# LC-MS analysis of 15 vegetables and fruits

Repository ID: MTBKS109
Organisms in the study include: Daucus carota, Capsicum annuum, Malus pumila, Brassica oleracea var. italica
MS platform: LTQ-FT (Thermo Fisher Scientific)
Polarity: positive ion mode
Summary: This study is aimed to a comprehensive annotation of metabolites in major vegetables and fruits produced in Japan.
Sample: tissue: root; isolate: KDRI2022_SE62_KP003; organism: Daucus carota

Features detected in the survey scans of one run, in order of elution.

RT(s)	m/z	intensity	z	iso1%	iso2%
3033	441.213	8.7e3	-	-	-
3036	613.807	1.5e4	-	-	-
3036	967.429	1.0e4	-	-	-
3036	392.225	4.4e3	-	-	-
3039	533.164	4.0e4	-	-	-
3039	476.248	3.9e4	1	23	-
3039	481.203	1.9e4	-	-	-
3043	471.220	1.8e4	-	-	-
3043	497.176	1.8e4	-	-	-
3043	959.673	1.1e4	-	-	-
3046	671.959	1.3e4	-	-	-
3046	670.705	9.3e3	-	-	-
3046	611.606	6.7e3	-	-	-
3046	195.087	3.1e3	-	-	-
3050	443.190	1.6e4	-	-	-
3050	266.232	7.8e3	-	-	-
3050	391.340	4.5e3	-	-	-
3054	784.236	3.8e4	-	-	-
3054	478.228	3.4e4	-	-	-
3054	847.067	9.6e3	-	-	-
3056	546.124	3.6e4	1	30	-
3056	612.644	2.0e4	-	-	-
3060	250.209	6.7e3	-	-	-
3063	751.772	6.7e3	-	-	-
3063	325.114	4.1e3	-	-	-
3066	582.248	1.1e4	-	-	-
3070	502.217	7.7e3	-	-	-
3070	839.163	6.6e3	-	-	-
3074	613.691	1.0e4	-	-	-
3078	319.283	7.3e3	-	-	-
3082	964.826	1.2e4	-	-	-
3086	461.237	5.7e4	-	-	-
3086	499.193	8.5e3	-	-	-
3086	227.982	4.6e3	-	-	-
3090	478.263	2.1e4	-	-	-
3090	675.750	1.9e4	-	-	-
3090	483.218	1.0e4	-	-	-
3096	1135.553	3.1e4	-	-	-
3096	653.224	1.5e4	-	-	-
3099	368.190	1.3e4	-	-	-
3099	561.154	1.1e4	-	-	-
3099	582.237	1.0e4	-	-	-
3099	600.255	1.0e4	-	-	-
3103	437.171	3.0e4	2	45	-
3103	959.662	8.3e3	-	-	-
3103	846.064	8.0e3	1	86	-
3103	436.343	4.8e3	-	-	-
3103	371.225	3.9e3	-	-	-
3109	457.207	1.4e4	-	-	-
3109	1120.598	9.5e3	-	-	-
3118	520.201	8.3e3	-	-	-
3121	452.179	1.1e4	-	-	-
3125	751.768	6.0e3	-	-	-
3128	962.256	1.6e4	-	-	-
3128	410.237	1.2e4	-	-	-
3128	345.169	8.7e3	-	-	-
3131	415.194	5.1e3	-	-	-
3131	429.242	5.1e3	-	-	-
3133	747.083	1.5e4	-	-	-
3133	480.279	9.5e3	-	-	-
3133	736.577	7.2e3	-	-	-
3133	279.159	4.7e3	-	-	-
3136	582.230	8.9e3	-	-	-
3139	341.250	5.4e3	-	-	-
3139	325.112	3.8e3	-	-	-
3143	487.252	1.2e4	-	-	-
3143	546.126	5.5e3	-	-	-
3143	195.088	3.4e3	-	-	-
3146	673.218	2.2e4	-	-	-
3148	471.219	5.2e4	1	24	-
3148	287.185	3.4e4	-	-	-
3148	674.482	1.6e4	-	-	-
3148	416.191	1.4e4	-	-	-
3148	959.658	9.2e3	-	-	-
3152	449.238	6.5e4	1	29	-
3152	487.193	5.1e4	1	26	-
3152	227.983	4.5e3	-	-	-
3155	480.279	1.2e4	-	-	-
3155	625.240	1.1e4	-	-	-
3155	613.691	9.6e3	-	-	-
3158	317.195	1.9e4	-	-	-
3158	429.175	1.5e4	-	-	-
3158	751.775	6.6e3	-	-	-
3158	266.232	6.4e3	-	-	-
3163	612.644	2.0e4	-	-	-
3163	590.151	9.0e3	-	-	-
3163	371.225	3.9e3	-	-	-
3165	600.189	9.6e3	-	-	-
3165	670.699	8.9e3	-	-	-
3165	199.189	3.1e3	-	-	-
3177	755.256	1.3e4	-	-	-
3177	481.180	4.7e3	-	-	-
3179	598.247	7.6e3	-	-	-
3183	480.279	2.6e4	1	27	-
3183	224.011	8.7e3	-	-	-
3186	541.209	1.0e4	-	-	-
3190	613.784	1.6e4	-	-	-
3198	487.192	3.4e4	-	-	-
3198	487.252	2.9e4	1	32	-
3198	471.220	2.3e4	-	-	-
3204	560.139	2.6e4	1	30	-
3204	750.205	1.9e4	-	-	-
3204	962.246	9.5e3	-	-	-
3204	252.217	6.1e3	-	-	-
3204	404.315	3.1e3	-	-	-
3207	207.159	6.1e4	-	-	-
3207	349.055	2.1e4	-	-	-
3207	843.095	1.7e4	-	-	-
3207	748.640	1.6e4	-	-	-
3207	224.185	1.5e4	-	-	-
3207	229.141	9.0e3	-	-	-
3207	847.074	7.3e3	-	-	-
3211	674.482	1.4e4	-	-	-
3220	747.085	1.3e4	-	-	-
3220	598.244	1.2e4	-	-	-
3224	736.545	6.8e3	-	-	-
3231	582.246	5.7e4	1	35	-
3233	480.244	2.4e4	-	-	-
3233	485.200	1.5e4	-	-	-
3237	545.289	2.3e4	-	-	-
3237	962.242	9.4e3	-	-	-
3237	562.953	8.9e3	-	-	-
3244	349.053	3.5e3	-	-	-
3250	439.356	4.2e4	-	-	-
3250	607.756	2.0e4	2	77	-
3250	496.238	1.5e4	-	-	-
3253	842.276	2.7e4	-	-	-
3253	957.505	2.5e4	-	-	-
3253	663.197	2.1e4	-	-	-
3256	566.252	3.5e4	-	-	-
3260	546.122	3.6e3	-	-	-
3264	748.642	1.3e4	-	-	-
3264	670.704	7.3e3	-	-	-
3264	749.421	4.6e3	-	-	-
3267	1122.363	7.4e3	-	-	-
3267	371.223	5.1e3	-	-	-
3270	279.158	4.9e3	-	-	-
3274	967.413	9.4e3	-	-	-
3279	751.773	7.2e3	-	-	-
3289	566.251	5.1e4	-	-	-
3289	435.247	6.2e3	-	-	-
3289	670.710	5.9e3	-	-	-
3293	600.293	5.8e4	1	29	-
3293	398.199	3.0e4	1	25	-
3298	598.241	1.7e4	1	40	-
3298	239.211	2.5e3	-	-	-
3298	172.169	2.1e3	-	-	-
3303	413.157	1.8e4	-	-	-
3303	847.064	7.8e3	-	-	-
3307	747.088	1.3e4	-	-	-
3317	709.212	2.9e4	-	-	-
3317	584.262	1.2e4	-	-	-
3317	959.668	8.5e3	-	-	-
3317	846.070	7.5e3	-	-	-
3317	227.982	4.3e3	-	-	-
3321	566.253	1.2e4	-	-	-
3321	273.257	3.5e3	-	-	-
3324	839.166	6.2e3	-	-	-
3328	616.216	1.0e4	-	-	-
3335	670.705	7.8e3	-	-	-
3338	503.248	5.7e4	1	27	-
3338	525.230	4.5e4	1	23	-
3338	541.203	3.9e4	-	-	-
3338	219.174	1.4e4	-	-	-
3338	557.166	1.3e4	-	-	-
3338	671.961	1.2e4	-	-	-
3338	237.185	9.8e3	-	-	-
3338	392.285	6.8e3	-	-	-
3338	305.268	6.5e3	-	-	-
3338	391.344	4.5e3	-	-	-
3341	614.739	2.1e4	-	-	-
3341	612.644	1.9e4	-	-	-
3341	748.642	1.5e4	-	-	-
3341	600.255	1.0e4	-	-	-
3345	613.690	1.1e4	-	-	-
3345	542.254	1.0e4	-	-	-
3345	418.206	8.7e3	-	-	-
3348	660.242	3.7e4	-	-	-
3348	613.794	1.6e4	-	-	-
3351	904.257	6.0e4	1	48	-
3354	437.173	6.2e3	-	-	-
3357	747.085	1.2e4	-	-	-
3357	964.828	1.2e4	-	-	-
3357	371.225	5.9e3	-	-	-
3357	273.258	4.1e3	-	-	-
3361	250.209	4.5e3	-	-	-
3368	959.670	7.5e3	-	-	-
3370	371.219	3.6e3	-	-	-
3380	702.253	3.6e4	1	46	-
3383	387.107	7.4e3	-	-	-
3386	502.209	8.3e3	-	-	-
3389	582.247	4.9e4	1	32	-
3389	397.218	5.1e3	-	-	-
3389	598.241	4.8e3	-	-	-
3392	391.341	3.7e3	-	-	-
3396	638.285	1.2e4	-	-	-
3398	600.257	1.6e4	-	-	-
3398	350.326	5.2e3	-	-	-
3401	839.160	5.5e3	-	-	-
3401	145.049	3.1e3	-	-	-
3404	568.269	2.2e4	-	-	-
3404	420.222	1.9e4	-	-	-
3404	403.195	8.3e3	-	-	-
3407	194.140	5.9e3	-	-	-
3410	584.262	4.3e4	1	34	-
3410	967.427	9.2e3	-	-	-
3413	751.771	7.7e3	-	-	-
3416	502.194	6.7e3	-	-	-
3419	964.825	1.1e4	-	-	-
3419	1124.111	7.2e3	-	-	-
3422	974.529	2.1e4	1	44	-
3422	736.550	6.1e3	-	-	-
3425	439.355	1.7e4	-	-	-
3425	602.309	1.1e4	-	-	-
3428	614.273	1.0e4	-	-	-
3428	845.069	6.0e3	-	-	-
3428	395.220	2.9e3	-	-	-
3432	600.296	1.5e4	-	-	-
3435	568.268	2.5e4	-	-	-
3435	461.159	2.3e4	1	27	-
3435	675.750	2.1e4	-	-	-
3435	673.219	2.0e4	-	-	-
3435	392.283	7.0e3	-	-	-
3435	371.223	5.0e3	-	-	-
3435	279.159	4.4e3	-	-	-
3438	341.138	4.9e3	-	-	-
3441	720.210	2.7e4	1	47	-
3441	566.247	5.2e3	-	-	-
3447	369.210	4.2e3	-	-	-
3452	847.063	6.6e3	-	-	-
3455	305.268	5.7e3	-	-	-
3458	671.962	1.2e4	-	-	-
3460	798.301	7.9e3	-	-	-
3463	839.168	6.2e3	-	-	-
3463	376.232	2.3e3	-	-	-
3471	416.191	8.6e3	-	-	-
3471	273.257	4.2e3	-	-	-
3474	420.223	1.1e4	-	-	-
3474	371.223	5.1e3	-	-	-
3477	748.639	1.3e4	-	-	-
3477	959.682	8.5e3	-	-	-
3477	326.105	6.5e3	-	-	-
3477	373.239	4.0e3	-	-	-
3484	380.969	5.5e3	-	-	-
3487	745.258	1.6e4	-	-	-
3487	584.266	5.7e3	-	-	-
3487	411.196	3.2e3	-	-	-
3490	674.481	1.0e4	-	-	-
3490	1127.627	6.1e3	-	-	-
3493	746.251	7.1e3	-	-	-
3495	383.260	4.6e3	-	-	-
3498	397.238	3.9e3	-	-	-
3501	305.268	5.1e3	-	-	-
3504	527.176	1.3e4	-	-	-
3504	731.245	1.2e4	-	-	-
3507	670.707	6.6e3	-	-	-
3510	582.246	2.0e4	1	26	-
3510	798.302	9.0e3	-	-	-
3510	279.158	5.2e3	-	-	-
3516	390.266	4.0e3	-	-	-
3522	598.279	2.0e4	-	-	-
3525	549.139	1.3e4	-	-	-
3525	391.342	3.3e3	-	-	-
3528	566.252	4.2e4	1	29	-
3528	584.263	2.6e4	1	30	-
3528	613.687	8.4e3	-	-	-
3536	748.641	1.3e4	-	-	-
3536	736.538	6.4e3	-	-	-
3536	580.234	5.5e3	-	-	-
3539	387.106	1.1e4	-	-	-
3539	397.236	6.3e3	-	-	-
3543	519.162	3.7e4	1	29	-
3543	514.206	2.0e4	-	-	-
3543	535.135	1.7e4	-	-	-
3546	614.739	1.8e4	-	-	-
3546	341.138	1.2e4	-	-	-
3550	596.174	1.3e4	-	-	-
3550	479.171	1.2e4	-	-	-
3550	461.157	8.1e3	-	-	-
3552	598.287	8.2e3	-	-	-
3552	380.976	6.2e3	-	-	-
3555	305.268	4.3e3	-	-	-
3558	392.228	4.7e3	-	-	-
3558	279.159	4.2e3	-	-	-
3558	363.297	2.9e3	-	-	-
3561	420.222	1.3e4	-	-	-
3565	614.272	3.1e4	-	-	-
3565	373.241	5.8e3	-	-	-
3573	736.524	7.7e3	-	-	-
3573	250.208	3.5e3	-	-	-
3577	223.096	1.4e4	-	-	-
3577	613.693	1.1e4	-	-	-
3577	598.275	8.7e3	-	-	-
3577	381.244	5.9e3	-	-	-
3581	610.565	1.1e4	-	-	-
3585	311.221	5.1e4	1	21	-
3585	351.213	4.4e4	-	-	-
3585	293.210	4.2e4	-	-	-
3585	367.188	2.1e4	-	-	-
3585	275.200	1.8e4	-	-	-
3585	383.151	1.2e4	-	-	-
3585	213.148	1.0e4	-	-	-
3585	369.204	6.2e3	-	-	-
3585	397.233	6.0e3	-	-	-
3585	846.073	5.4e3	-	-	-
3589	750.203	2.0e4	-	-	-
3589	967.413	1.1e4	-	-	-
3589	962.239	9.3e3	-	-	-
3589	670.712	7.5e3	-	-	-
3594	677.020	2.3e4	-	-	-
3594	675.749	2.2e4	-	-	-
3594	673.220	2.1e4	-	-	-
3594	339.232	3.1e3	-	-	-
3599	409.203	7.0e3	-	-	-
3603	441.150	1.7e4	-	-	-
3603	357.133	1.6e4	-	-	-
3603	425.177	1.3e4	-	-	-
3603	390.267	4.0e3	-	-	-
3608	211.169	6.9e3	-	-	-
3608	371.222	5.3e3	-	-	-
3613	598.278	3.1e4	-	-	-
3613	653.198	6.7e3	-	-	-
3620	748.643	1.3e4	-	-	-
3623	397.236	8.5e3	-	-	-
3627	564.236	2.9e4	-	-	-
3627	964.822	1.1e4	-	-	-
3627	847.056	7.4e3	-	-	-
3627	959.670	7.1e3	-	-	-
3627	253.085	4.9e3	-	-	-
3630	504.280	1.0e4	-	-	-
3630	509.237	7.1e3	-	-	-
3632	381.078	6.6e3	-	-	-
3640	434.201	1.8e4	-	-	-
3640	661.282	1.7e4	-	-	-
3643	568.268	1.6e4	-	-	-
3643	562.956	5.7e3	-	-	-
3649	461.159	1.5e4	-	-	-
3649	395.225	4.8e3	-	-	-
3657	239.212	4.1e3	-	-	-
3657	371.226	3.9e3	-	-	-
3661	420.221	6.6e3	-	-	-
3661	391.341	3.9e3	-	-	-
3664	566.252	6.2e4	1	28	-
3664	567.253	1.7e4	-	-	-
3668	341.197	3.0e3	-	-	-
3672	751.769	6.0e3	-	-	-
3677	714.256	1.4e4	1	37	-
3677	378.248	2.9e3	-	-	-
3686	613.786	1.4e4	-	-	-
3686	409.197	6.7e3	-	-	-
3686	584.266	6.6e3	-	-	-
3686	383.259	4.9e3	-	-	-
3688	306.191	5.3e3	-	-	-
3688	342.255	3.4e3	-	-	-
3688	350.325	3.4e3	-	-	-
3695	839.156	7.2e3	-	-	-
3695	562.073	4.9e3	-	-	-
3699	461.159	5.6e4	1	25	-
3699	962.243	1.1e4	-	-	-
3699	325.254	3.7e3	-	-	-
3703	582.247	5.7e4	1	29	-
3703	634.226	1.6e4	-	-	-
3703	959.678	8.3e3	-	-	-
3707	614.740	1.7e4	-	-	-
3707	420.259	5.1e3	-	-	-
3716	397.231	5.8e3	-	-	-
3716	749.428	4.6e3	-	-	-
3716	246.134	4.4e3	-	-	-
3720	371.225	4.0e3	-	-	-
3728	380.188	6.5e3	-	-	-
3731	364.269	3.7e3	-	-	-
3735	671.961	1.4e4	-	-	-
3735	615.791	1.2e4	-	-	-
3735	392.225	6.9e3	-	-	-
3735	378.248	6.2e3	-	-	-
3739	750.203	1.9e4	-	-	-
3739	613.801	1.7e4	-	-	-
3739	751.772	8.2e3	-	-	-
3739	339.235	6.3e3	-	-	-
3743	699.437	6.1e4	-	-	-
3743	661.488	5.9e4	-	-	-
3743	213.148	5.7e4	-	-	-
3743	369.203	4.4e4	1	21	-
3743	426.193	3.3e4	-	-	-
3743	714.402	2.9e4	-	-	-
3743	277.216	1.7e4	-	-	-
3743	747.087	1.7e4	-	-	-
3743	674.482	1.2e4	-	-	-
3743	376.157	1.2e4	-	-	-
3743	685.435	1.1e4	-	-	-
3743	670.707	8.8e3	-	-	-
3743	736.551	7.5e3	-	-	-
3743	250.209	4.5e3	-	-	-
3747	612.645	1.9e4	-	-	-
3747	843.093	1.5e4	-	-	-
3747	610.563	1.2e4	-	-	-
3747	613.688	9.7e3	-	-	-
3747	392.281	6.1e3	-	-	-
3751	397.235	7.4e3	-	-	-
3756	575.187	1.4e4	-	-	-
